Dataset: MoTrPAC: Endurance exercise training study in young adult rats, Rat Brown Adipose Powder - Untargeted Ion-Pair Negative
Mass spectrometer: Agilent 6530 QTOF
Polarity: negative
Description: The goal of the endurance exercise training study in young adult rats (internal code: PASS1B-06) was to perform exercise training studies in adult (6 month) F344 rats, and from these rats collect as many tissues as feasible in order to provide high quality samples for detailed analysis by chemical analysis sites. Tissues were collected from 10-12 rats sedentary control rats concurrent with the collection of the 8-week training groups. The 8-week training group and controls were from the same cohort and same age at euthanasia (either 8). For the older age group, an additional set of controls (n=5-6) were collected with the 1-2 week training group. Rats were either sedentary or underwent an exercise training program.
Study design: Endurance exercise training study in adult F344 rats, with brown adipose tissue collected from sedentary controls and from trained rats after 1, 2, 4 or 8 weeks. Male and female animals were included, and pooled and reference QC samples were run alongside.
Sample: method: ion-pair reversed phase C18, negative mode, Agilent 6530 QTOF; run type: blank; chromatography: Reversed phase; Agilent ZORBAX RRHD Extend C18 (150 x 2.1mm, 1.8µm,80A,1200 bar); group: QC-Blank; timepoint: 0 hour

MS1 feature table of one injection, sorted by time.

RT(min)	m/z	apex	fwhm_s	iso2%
14.24	990.987	2.0e3	21	-
14.24	895.998	1.9e3	25	-
14.24	415.335	1.9e3	13	-
14.24	920.001	1.8e3	11	-
14.24	512.286	1.8e3	26	-
14.24	920.988	1.6e3	31	-
14.24	497.290	1.5e3	12	-
14.24	854.985	1.2e3	14	-
14.24	876.984	1.2e3	14	-
14.26	1173.002	3.3e3	29	-
14.26	1166.999	3.0e3	27	-
14.26	1090.998	2.9e3	27	-
14.26	1106.997	2.8e3	31	-
14.26	1058.997	2.8e3	27	-
14.26	1078.997	2.8e3	25	-
14.26	1052.993	2.7e3	18	-
14.26	1141.011	2.6e3	23	-
14.26	1176.019	2.6e3	33	-
14.26	1129.003	2.5e3	9	-
14.26	1014.992	2.4e3	32	-
14.26	978.997	2.1e3	18	-
14.26	1012.011	2.0e3	9	-
14.26	986.986	1.8e3	25	-
14.26	914.986	1.7e3	27	-
14.26	926.987	1.7e3	24	-
14.26	934.981	1.4e3	6	-
14.26	858.982	1.4e3	20	-
14.26	890.007	1.2e3	9	-
14.28	1136.999	3.0e3	27	-
14.28	1189.001	2.9e3	32	-
14.28	1088.007	2.8e3	40	-
14.28	1022.004	2.8e3	39	-
14.28	1046.991	2.7e3	29	-
14.28	995.982	2.6e3	15	-
14.28	1040.992	2.5e3	28	-
14.28	573.289	2.4e3	32	-
14.28	986.001	2.2e3	22	-
14.28	1016.995	2.1e3	22	-
14.28	945.994	2.0e3	32	-
14.28	955.996	2.0e3	34	-
